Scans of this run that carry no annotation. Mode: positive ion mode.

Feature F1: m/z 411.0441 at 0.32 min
98.975   19
116.986   20
134.996   15
143.001   22
158.996   20
161.012   42
177.007   22
185.012   18
186.991   11
203.022   19
205.002   38
223.012   23
248.992   37
267.002   27
272.992   14
291.002   100
309.013   33
332.029   15

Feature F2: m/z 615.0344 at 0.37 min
84.960   22
98.975   15
116.986   19
124.991   11
134.996   19
143.001   59
161.012   100
177.007   10
179.022   13
186.991   35
205.002   84
223.012   60
248.992   55
267.002   50
317.018   16
361.007   12
404.997   50
423.008   44

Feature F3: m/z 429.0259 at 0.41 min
132.987   49
156.997   9
167.016   12
168.996   16
182.977   11
192.995   21
202.984   20
209.027   20
211.006   41
225.023   13
236.999   100
237.022   18
254.994   9
295.027   10
308.976   42
320.974   15
325.002   13
411.002   13

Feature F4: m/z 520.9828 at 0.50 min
84.960   16
116.986   12
134.996   24
143.001   49
161.012   100
172.952   15
186.991   26
205.002   72
223.012   55
229.038   12
248.991   40
267.002   51
272.009   11
317.018   10
328.955   11
361.008   12
404.998   31
423.009   30

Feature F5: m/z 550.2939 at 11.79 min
90.977   100
158.964   53
226.951   59
277.910   5
356.887   4

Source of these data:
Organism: Homo sapiens
Acquired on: Q Exactive
Preparation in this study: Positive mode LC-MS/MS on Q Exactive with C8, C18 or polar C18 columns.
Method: positive mode, C18 column, Q Exactive
Dataset: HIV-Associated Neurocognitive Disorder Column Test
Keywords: HIV, plasma, CSF, C18, C18 polar
